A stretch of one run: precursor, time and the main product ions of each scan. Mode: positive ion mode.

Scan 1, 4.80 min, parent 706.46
{"peaks": [[49.31, 0.214], [119.87, 0.449], [141.62, 0.337], [187.11, 0.623], [241.08, 0.337], [276.88, 0.490], [302.19, 0.377], [323.14, 0.112], [333.17, 0.255], [359.88, 0.479], [442.32, 0.418], [451.26, 0.306], [462.15, 0.377], [479.43, 0.092], [486.30, 0.388], [502.45, 0.051], [514.76, 0.173], [517.05, 0.163], [539.18, 0.398], [545.08, 0.235], [548.81, 0.367], [554.87, 0.326], [560.81, 0.275], [569.71, 0.245], [570.62, 0.102], [598.26, 0.418], [609.72, 0.612], [609.77, 0.245], [619.04, 0.449], [638.27, 0.398], [640.69, 0.133], [651.77, 0.388], [669.79, 0.377], [696.32, 0.163], [703.34, 0.296], [706.46, 1.000]]}

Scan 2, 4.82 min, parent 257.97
{"peaks": [[83.22, 0.068], [98.98, 0.336], [124.97, 0.253], [152.93, 0.397], [158.93, 0.363], [160.03, 0.308], [162.91, 0.363], [174.98, 0.336], [181.08, 0.336], [182.92, 0.308], [195.90, 0.260], [198.92, 0.240], [210.92, 0.199], [212.92, 0.199], [216.93, 1.000], [218.93, 0.219], [219.00, 0.219], [222.92, 0.363], [225.11, 0.089], [232.97, 0.253], [234.94, 0.233], [234.96, 0.336], [236.95, 0.274], [237.95, 0.240], [240.09, 0.260], [241.93, 0.514], [248.82, 0.274], [252.96, 0.253], [253.95, 0.267]]}

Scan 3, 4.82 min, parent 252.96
{"peaks": [[49.93, 0.167], [102.27, 0.202], [104.96, 0.148], [120.96, 0.202], [123.01, 0.128], [127.23, 0.125], [131.99, 0.109], [132.48, 0.132], [134.39, 0.117], [138.96, 0.241], [151.05, 0.191], [166.29, 0.183], [172.91, 0.132], [174.99, 0.269], [180.92, 0.198], [181.91, 0.191], [182.91, 0.163], [183.91, 0.175], [185.90, 0.272], [185.95, 0.167], [190.10, 0.179], [190.30, 0.152], [198.92, 0.377], [199.91, 0.183], [199.94, 0.412], [207.08, 0.148], [208.94, 0.226], [216.94, 0.167], [218.93, 0.144], [218.96, 0.160], [233.43, 0.171], [234.95, 1.000], [235.95, 0.128], [236.96, 0.167], [241.43, 0.156], [241.91, 0.140]]}

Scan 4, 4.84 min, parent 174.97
{"peaks": [[47.14, 0.197], [53.30, 0.096], [53.54, 0.237], [69.11, 0.202], [70.11, 0.136], [84.26, 0.172], [84.93, 0.212], [87.61, 0.177], [97.97, 0.237], [112.31, 0.182], [115.09, 0.066], [120.94, 0.157], [120.95, 0.455], [120.97, 0.293], [121.33, 0.111], [121.95, 0.232], [122.95, 0.172], [123.13, 0.227], [126.58, 0.222], [133.97, 0.232], [134.94, 0.268], [136.93, 0.157], [138.95, 0.187], [139.95, 0.227], [140.72, 0.162], [140.95, 0.207], [148.66, 0.061], [156.96, 0.742], [157.96, 0.197], [163.96, 0.247], [168.74, 0.197], [168.95, 0.162], [170.95, 0.177], [174.65, 0.066], [174.90, 0.162], [174.97, 1.000]]}

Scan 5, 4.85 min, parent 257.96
{"peaks": [[52.78, 0.177], [88.43, 0.209], [95.40, 0.274], [97.47, 0.216], [97.84, 0.320], [118.48, 0.170], [124.11, 0.327], [124.97, 0.327], [135.30, 0.190], [148.98, 0.255], [151.93, 0.177], [165.90, 0.320], [177.02, 0.242], [181.06, 0.242], [181.42, 0.229], [182.91, 0.281], [188.11, 0.203], [197.92, 0.320], [198.92, 0.575], [199.93, 0.301], [200.92, 0.203], [200.95, 0.105], [201.43, 0.268], [201.92, 0.183], [208.92, 0.497], [212.13, 0.235], [214.19, 0.177], [216.94, 0.242], [230.93, 0.046], [231.93, 0.340], [234.94, 1.000], [235.94, 0.274], [236.95, 0.556], [240.45, 0.353], [252.95, 0.556]]}

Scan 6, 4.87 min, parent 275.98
{"peaks": [[68.21, 0.225], [118.71, 0.185], [139.06, 0.260], [147.08, 0.283], [150.92, 0.225], [151.54, 0.243], [156.89, 0.283], [158.93, 0.260], [170.06, 0.162], [170.97, 0.301], [180.94, 0.260], [184.89, 0.266], [191.94, 0.358], [198.93, 1.000], [199.93, 0.225], [200.37, 0.040], [212.92, 0.243], [213.91, 0.202], [214.91, 0.260], [216.94, 0.457], [217.95, 0.295], [223.12, 0.225], [224.93, 0.191], [234.95, 0.474], [235.20, 0.156], [235.94, 0.139], [235.96, 0.208], [240.91, 0.110], [252.97, 0.208], [261.92, 0.191], [270.59, 0.046], [271.06, 0.312]]}

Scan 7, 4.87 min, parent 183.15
{"peaks": [[47.94, 0.215], [78.12, 0.237], [88.96, 0.258], [92.05, 0.183], [95.10, 0.242], [97.96, 0.333], [101.95, 0.167], [104.96, 0.118], [106.96, 0.312], [111.21, 0.290], [113.97, 0.156], [115.97, 0.328], [116.93, 0.398], [118.95, 0.210], [120.95, 0.215], [124.97, 1.000], [127.94, 0.210], [133.42, 0.151], [133.97, 0.258], [134.38, 0.065], [134.94, 0.274], [135.03, 0.258], [135.94, 0.102], [138.95, 0.102], [140.98, 0.360], [156.96, 0.247], [156.98, 0.339], [163.96, 0.065], [164.95, 0.086], [174.98, 0.210], [176.99, 0.172]]}

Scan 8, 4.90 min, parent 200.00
{"peaks": [[59.43, 0.201], [73.00, 0.120], [108.10, 0.249], [109.43, 0.148], [118.16, 0.091], [120.94, 0.134], [120.96, 0.292], [122.95, 0.144], [126.96, 0.254], [128.96, 0.167], [131.98, 0.120], [138.96, 1.000], [139.31, 0.081], [139.95, 0.282], [140.00, 0.220], [140.96, 0.211], [150.95, 0.302], [151.00, 0.124], [155.99, 0.172], [156.96, 0.675], [157.10, 0.148], [157.98, 0.148], [158.97, 0.612], [160.90, 0.239], [168.96, 0.172], [170.96, 0.239], [172.80, 0.230], [174.79, 0.077], [174.98, 0.431], [175.98, 0.215], [176.97, 0.206], [176.99, 0.378], [177.98, 0.230], [192.92, 0.129], [194.90, 0.234], [195.99, 0.220]]}

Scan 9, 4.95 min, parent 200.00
{"peaks": [[61.47, 0.222], [64.48, 0.222], [67.61, 0.199], [70.52, 0.281], [91.24, 0.263], [116.98, 0.269], [120.94, 0.246], [120.96, 0.322], [121.94, 0.152], [122.95, 0.246], [123.96, 0.117], [129.69, 0.228], [130.97, 0.304], [134.94, 0.322], [136.79, 0.234], [137.73, 0.368], [138.95, 0.655], [139.96, 0.281], [140.96, 0.667], [144.28, 0.292], [150.95, 0.287], [156.97, 0.392], [157.96, 0.363], [158.97, 1.000], [160.97, 0.240], [168.93, 0.287], [169.94, 0.292], [174.97, 0.386], [175.64, 0.158], [176.47, 0.158], [176.98, 0.585], [177.00, 0.310], [178.98, 0.158], [180.94, 0.216], [186.06, 0.368], [195.00, 0.240]]}

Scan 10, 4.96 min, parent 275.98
{"peaks": [[51.85, 0.144], [73.63, 0.105], [76.99, 0.235], [96.92, 0.340], [116.94, 0.288], [134.94, 0.255], [140.91, 0.157], [152.96, 0.183], [160.29, 0.216], [160.92, 0.294], [164.19, 0.144], [168.92, 0.281], [170.96, 0.353], [175.91, 0.405], [180.94, 0.301], [188.36, 0.366], [193.02, 0.052], [198.93, 1.000], [199.92, 0.183], [200.97, 0.458], [204.41, 0.274], [207.88, 0.320], [213.03, 0.216], [213.93, 0.170], [216.94, 0.425], [217.94, 0.281], [234.95, 0.608], [235.96, 0.274], [236.95, 0.222], [237.48, 0.229], [238.37, 0.222], [239.96, 0.209]]}

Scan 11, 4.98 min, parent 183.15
{"peaks": [[75.09, 0.235], [75.62, 0.416], [97.91, 0.396], [97.96, 0.329], [98.97, 0.201], [101.95, 0.262], [104.51, 0.369], [105.18, 0.161], [106.96, 0.651], [107.97, 0.369], [115.97, 0.335], [116.00, 0.235], [116.47, 0.315], [116.93, 0.356], [116.96, 0.356], [119.09, 0.349], [120.94, 0.242], [121.25, 0.201], [122.95, 0.369], [124.97, 0.470], [125.96, 0.335], [127.95, 0.342], [133.98, 1.000], [134.48, 0.269], [134.55, 0.114], [134.94, 0.564], [134.98, 0.705], [136.94, 0.329], [138.96, 0.879], [142.98, 0.678], [152.95, 0.235], [154.96, 0.403], [156.97, 0.248], [169.08, 0.302], [172.97, 0.389], [173.96, 0.262]]}

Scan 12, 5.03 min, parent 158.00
{"peaks": [[54.38, 0.535], [88.95, 0.396], [97.95, 0.436], [98.47, 0.555], [106.97, 0.555], [112.54, 0.475], [115.97, 0.129], [116.47, 0.119], [116.93, 0.495], [117.52, 0.119], [120.94, 0.555], [124.98, 0.475], [125.98, 0.525], [133.98, 1.000], [134.94, 0.515], [140.96, 0.376]]}

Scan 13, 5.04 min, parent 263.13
{"peaks": [[78.82, 0.415], [117.91, 0.436], [118.41, 0.468], [138.99, 0.511], [165.90, 0.394], [178.11, 0.287], [180.92, 0.500], [182.93, 0.436], [184.10, 0.521], [186.93, 0.447], [191.74, 0.053], [198.93, 0.351], [201.97, 0.415], [211.02, 0.415], [212.94, 0.287], [216.94, 0.223], [218.93, 0.351], [222.07, 0.128], [223.95, 0.468], [234.95, 1.000], [234.99, 0.426], [238.95, 0.319], [239.93, 0.479], [244.93, 0.149], [251.84, 0.287], [256.98, 0.160]]}

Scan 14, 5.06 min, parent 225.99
{"peaks": [[70.28, 0.043], [70.31, 0.065], [94.94, 0.263], [118.98, 0.226], [120.95, 0.199], [122.97, 0.237], [126.97, 0.242], [128.77, 0.215], [128.96, 0.204], [139.65, 0.086], [140.98, 0.183], [152.95, 0.199], [156.97, 1.000], [166.96, 0.231], [167.07, 0.231], [168.16, 0.091], [174.99, 0.312], [177.49, 0.129], [178.24, 0.113], [184.97, 0.242], [200.89, 0.081], [200.92, 0.220], [213.04, 0.274], [218.53, 0.231], [220.07, 0.097]]}

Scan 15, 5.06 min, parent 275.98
{"peaks": [[61.16, 0.304], [83.42, 0.480], [86.54, 0.256], [116.93, 0.328], [118.02, 0.424], [133.91, 0.264], [134.85, 0.448], [134.94, 0.632], [135.01, 0.368], [136.83, 0.232], [138.95, 0.480], [144.91, 0.320], [152.95, 0.376], [156.42, 0.336], [158.93, 0.312], [162.93, 0.224], [166.91, 0.392], [167.04, 0.240], [174.99, 0.408], [180.92, 0.296], [183.91, 0.328], [188.91, 0.464], [190.90, 0.248], [190.92, 0.336], [196.92, 0.384], [197.03, 0.360], [198.93, 1.000], [216.94, 0.376], [217.96, 0.424], [218.93, 0.424], [230.92, 0.360], [234.95, 0.976], [235.96, 0.320], [236.96, 0.408], [241.44, 0.376], [253.97, 0.232]]}

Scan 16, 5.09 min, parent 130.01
{"peaks": [[116.93, 1.000], [118.76, 0.685], [120.92, 0.741]]}

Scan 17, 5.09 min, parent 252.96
{"peaks": [[55.47, 0.221], [60.45, 0.135], [65.56, 0.176], [75.90, 0.126], [103.79, 0.203], [109.67, 0.203], [136.96, 0.144], [140.91, 0.176], [142.04, 0.162], [143.07, 0.189], [160.90, 0.266], [169.93, 0.185], [176.90, 0.153], [176.94, 0.122], [183.39, 0.216], [195.92, 0.207], [198.93, 0.514], [198.96, 0.234], [199.93, 0.158], [200.92, 0.171], [203.06, 0.185], [205.08, 0.158], [207.89, 0.113], [208.42, 0.230], [208.92, 0.122], [209.92, 0.117], [212.97, 0.185], [216.92, 0.279], [216.94, 0.149], [217.93, 0.131], [218.92, 0.131], [224.61, 0.131], [234.94, 1.000], [235.94, 0.167], [236.95, 0.144], [252.95, 0.153]]}

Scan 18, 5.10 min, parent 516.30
{"peaks": [[105.07, 0.290], [106.08, 0.290], [107.09, 0.490], [120.77, 0.347], [121.10, 0.469], [125.83, 0.295], [126.02, 1.000], [128.03, 0.368], [147.09, 0.395], [147.12, 0.532], [159.12, 0.395], [175.15, 0.521], [183.11, 0.379], [185.13, 0.932], [187.15, 0.316], [201.16, 0.290], [209.13, 0.300], [210.13, 0.726], [211.15, 0.547], [213.16, 0.411], [214.17, 0.400], [215.19, 0.290], [225.07, 0.311], [227.14, 0.542], [227.18, 0.384], [228.15, 0.300], [230.44, 0.300], [265.41, 0.300], [295.25, 0.300], [319.24, 0.658], [320.25, 0.416], [337.25, 0.795], [338.25, 0.437], [462.27, 0.721], [463.29, 0.395], [470.79, 0.305]]}

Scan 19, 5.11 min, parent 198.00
{"peaks": [[46.19, 0.072], [64.17, 0.189], [72.44, 0.116], [79.87, 0.157], [107.00, 0.189], [110.10, 0.112], [110.71, 0.141], [113.39, 0.169], [113.61, 0.080], [113.96, 0.189], [116.94, 0.181], [117.35, 0.137], [120.95, 0.357], [121.76, 0.108], [121.95, 0.185], [122.95, 0.177], [122.96, 0.185], [124.88, 0.149], [127.47, 0.096], [134.93, 0.068], [138.96, 0.438], [138.98, 0.173], [140.96, 0.305], [148.89, 0.189], [156.96, 0.639], [157.45, 0.060], [158.96, 0.321], [166.94, 0.177], [168.17, 0.165], [169.08, 0.169], [174.97, 1.000], [175.63, 0.076], [176.98, 0.486], [177.25, 0.056], [194.92, 0.137], [194.98, 0.084]]}

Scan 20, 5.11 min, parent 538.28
{"peaks": [[95.51, 0.173], [125.10, 0.173], [142.00, 0.184], [148.00, 1.000], [150.00, 0.227], [150.96, 0.180], [222.00, 0.204], [229.16, 0.212], [252.66, 0.169], [292.48, 0.208], [300.92, 0.173], [337.25, 0.290], [352.86, 0.184], [358.50, 0.192], [359.24, 0.325], [369.42, 0.204], [386.76, 0.188], [394.46, 0.263], [395.25, 0.349], [396.25, 0.177], [398.80, 0.180], [410.15, 0.224], [412.21, 0.200], [413.26, 0.588], [414.27, 0.231], [429.18, 0.212], [456.73, 0.196], [462.27, 0.208], [463.26, 0.204], [478.14, 0.173], [484.25, 0.553], [485.26, 0.314], [502.27, 0.439], [504.21, 0.188], [518.22, 0.396], [536.33, 0.329]]}

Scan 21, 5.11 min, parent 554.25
{"peaks": [[111.03, 0.078], [168.07, 0.069], [205.14, 0.081], [235.05, 0.073], [266.05, 0.078], [290.48, 0.072], [311.33, 0.067], [343.87, 0.072], [353.92, 0.073], [380.51, 0.098], [394.85, 0.069], [400.40, 0.078], [402.17, 0.067], [406.13, 0.095], [430.33, 0.112], [430.83, 0.073], [453.30, 0.086], [459.80, 0.070], [482.21, 0.070], [500.22, 0.375], [500.29, 0.070], [501.22, 0.181], [502.22, 0.084], [504.23, 0.073], [518.22, 0.296], [519.24, 0.116], [519.35, 0.080], [520.22, 0.101], [522.27, 0.075], [536.24, 0.308], [537.24, 0.132], [539.23, 0.121], [551.82, 0.072], [552.23, 0.078], [554.25, 1.000], [554.33, 0.078]]}

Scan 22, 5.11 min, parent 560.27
{"peaks": [[49.81, 0.047], [66.03, 0.058], [94.28, 0.074], [159.14, 0.059], [174.12, 0.052], [185.14, 0.047], [259.86, 0.059], [314.61, 0.049], [321.88, 0.063], [331.84, 0.058], [337.09, 0.053], [337.23, 0.053], [337.27, 0.059], [350.88, 0.049], [369.52, 0.070], [390.87, 0.061], [396.04, 0.064], [398.87, 0.061], [404.84, 0.047], [430.55, 0.059], [443.82, 0.055], [461.18, 0.060], [504.21, 0.055], [507.24, 0.096], [537.11, 0.048], [538.35, 0.049], [540.22, 0.055], [541.25, 0.080], [542.20, 0.049], [542.25, 0.097], [543.29, 0.054], [543.35, 0.059], [555.17, 0.054], [558.25, 0.120], [558.36, 0.075], [560.26, 1.000]]}

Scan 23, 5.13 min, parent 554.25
{"peaks": [[109.10, 0.050], [115.67, 0.056], [129.09, 0.049], [135.01, 0.056], [148.00, 0.049], [187.14, 0.051], [188.25, 0.059], [194.39, 0.076], [227.14, 0.049], [242.00, 0.053], [248.03, 0.055], [281.10, 0.051], [282.04, 0.053], [307.40, 0.050], [324.85, 0.053], [335.23, 0.050], [337.27, 0.051], [388.85, 0.070], [392.23, 0.050], [392.60, 0.065], [430.15, 0.050], [435.18, 0.050], [440.20, 0.054], [499.28, 0.051], [500.21, 0.437], [500.28, 0.057], [518.23, 0.265], [518.69, 0.076], [519.22, 0.078], [522.31, 0.051], [536.24, 0.325], [537.24, 0.217], [538.24, 0.130], [554.24, 1.000], [554.32, 0.076], [554.57, 0.081]]}

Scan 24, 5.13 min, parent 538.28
{"peaks": [[75.60, 0.091], [109.10, 0.091], [126.02, 0.092], [148.00, 1.000], [149.99, 0.155], [157.10, 0.104], [213.04, 0.107], [222.02, 0.085], [223.15, 0.091], [236.16, 0.089], [295.21, 0.246], [308.10, 0.091], [309.26, 0.111], [319.24, 0.091], [330.46, 0.116], [337.25, 0.255], [359.23, 0.209], [360.24, 0.120], [377.24, 0.194], [391.11, 0.104], [394.33, 0.089], [395.25, 0.227], [396.26, 0.128], [413.26, 0.421], [440.56, 0.094], [466.15, 0.104], [471.55, 0.107], [484.25, 0.612], [485.24, 0.298], [486.23, 0.153], [502.26, 0.368], [503.26, 0.157], [520.26, 0.128], [520.29, 0.100], [536.33, 0.165], [538.34, 0.107]]}

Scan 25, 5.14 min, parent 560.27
{"peaks": [[102.06, 0.070], [162.31, 0.066], [186.99, 0.064], [209.12, 0.067], [253.20, 0.064], [254.22, 0.075], [293.27, 0.070], [295.24, 0.114], [353.15, 0.070], [367.90, 0.062], [376.85, 0.061], [388.90, 0.079], [402.12, 0.072], [410.86, 0.058], [423.26, 0.067], [433.29, 0.064], [442.48, 0.061], [445.96, 0.059], [453.85, 0.064], [453.93, 0.075], [464.02, 0.075], [465.49, 0.062], [492.69, 0.062], [504.76, 0.062], [507.23, 0.072], [512.26, 0.073], [518.26, 0.066], [520.28, 0.069], [524.25, 0.084], [540.22, 0.061], [542.25, 0.111], [542.34, 0.070], [555.29, 0.075], [556.77, 0.067], [558.33, 0.111], [560.26, 1.000]]}

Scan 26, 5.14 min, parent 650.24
{"peaks": [[73.72, 0.156], [189.83, 0.196], [238.06, 0.241], [296.85, 0.161], [304.34, 0.179], [321.16, 0.156], [374.14, 0.152], [379.12, 0.205], [396.70, 0.228], [398.74, 0.192], [412.23, 0.214], [432.26, 0.245], [440.82, 0.232], [465.23, 0.192], [485.23, 0.214], [492.74, 0.192], [502.21, 0.156], [513.19, 0.214], [518.21, 0.326], [518.24, 0.237], [519.22, 0.326], [533.99, 0.241], [536.24, 0.366], [537.26, 0.228], [538.27, 0.232], [554.25, 1.000], [555.25, 0.911], [555.30, 0.268], [556.24, 0.165], [557.26, 0.196], [559.44, 0.156], [572.25, 0.156], [574.25, 0.179], [604.19, 0.205], [607.38, 0.165], [615.18, 0.281]]}

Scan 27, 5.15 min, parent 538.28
{"peaks": [[129.31, 0.218], [133.10, 0.228], [148.00, 1.000], [166.02, 0.280], [169.10, 0.218], [223.22, 0.254], [251.06, 0.238], [254.18, 0.249], [255.17, 0.228], [281.20, 0.321], [295.21, 0.560], [316.11, 0.187], [317.93, 0.197], [337.26, 0.389], [348.48, 0.202], [350.87, 0.192], [359.22, 0.285], [359.25, 0.259], [360.24, 0.254], [376.15, 0.192], [377.23, 0.218], [396.24, 0.285], [413.27, 0.228], [414.27, 0.228], [426.56, 0.275], [431.01, 0.197], [466.24, 0.202], [484.25, 0.295], [485.27, 0.306], [486.24, 0.223], [501.54, 0.197], [502.28, 0.301], [503.25, 0.270], [509.91, 0.228], [536.35, 0.197], [538.26, 0.295]]}

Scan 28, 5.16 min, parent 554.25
{"peaks": [[126.01, 0.166], [132.99, 0.155], [136.00, 0.185], [161.19, 0.143], [174.95, 0.147], [177.12, 0.151], [194.91, 0.166], [196.27, 0.166], [254.20, 0.147], [299.02, 0.147], [299.86, 0.162], [320.04, 0.166], [321.10, 0.136], [321.98, 0.200], [337.21, 0.136], [349.79, 0.177], [359.24, 0.140], [383.99, 0.193], [413.27, 0.136], [426.11, 0.140], [473.52, 0.193], [476.79, 0.211], [483.75, 0.143], [492.75, 0.166], [500.21, 0.736], [501.22, 0.302], [504.23, 0.140], [512.22, 0.170], [519.27, 0.166], [536.24, 0.713], [537.23, 0.155], [538.25, 0.177], [551.64, 0.151], [552.29, 0.170], [552.74, 0.151], [554.24, 1.000]]}

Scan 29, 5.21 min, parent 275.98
{"peaks": [[115.51, 0.094], [116.93, 0.376], [120.49, 0.168], [134.94, 0.913], [145.14, 0.094], [151.00, 0.141], [152.95, 0.275], [158.92, 0.221], [158.94, 0.215], [175.02, 0.362], [180.92, 0.282], [184.97, 0.208], [194.91, 0.228], [195.42, 0.315], [195.91, 0.309], [198.93, 0.208], [199.93, 0.255], [212.92, 0.269], [214.97, 0.342], [216.91, 0.242], [216.94, 0.221], [218.95, 0.208], [219.94, 0.269], [220.96, 0.269], [222.42, 0.409], [223.20, 0.094], [223.58, 0.087], [234.95, 1.000], [235.95, 0.128], [235.97, 0.289], [239.95, 0.215], [240.93, 0.275], [243.90, 0.349], [244.93, 0.201], [252.97, 0.208], [265.03, 0.269]]}

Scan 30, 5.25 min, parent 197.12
{"peaks": [[67.13, 0.149], [69.31, 0.104], [77.66, 0.165], [84.96, 0.189], [103.78, 0.116], [116.93, 0.145], [120.95, 0.739], [121.03, 0.153], [121.12, 0.088], [122.95, 0.141], [122.97, 0.104], [125.06, 0.076], [136.94, 0.153], [138.95, 1.000], [139.08, 0.129], [139.87, 0.112], [140.26, 0.068], [140.91, 0.165], [140.96, 0.365], [141.04, 0.060], [148.98, 0.137], [156.97, 0.374], [158.96, 0.398], [166.00, 0.100], [168.96, 0.141], [169.07, 0.137], [172.45, 0.181], [174.97, 0.458], [175.98, 0.177], [176.98, 0.197], [178.04, 0.165], [178.93, 0.088], [181.98, 0.189], [189.00, 0.149], [192.98, 0.161], [195.04, 0.153]]}

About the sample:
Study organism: Actinomyces
Acquired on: maXis
Study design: Fractions of extracts from 39 marine-derived actinomycete bacterial strains were analysed by LC-MS for natural product discovery. Solvent blanks are interspersed between samples. No experimental comparison is designed.
Title: ICBG Stuffs Upload
Keywords: proteomics
Repository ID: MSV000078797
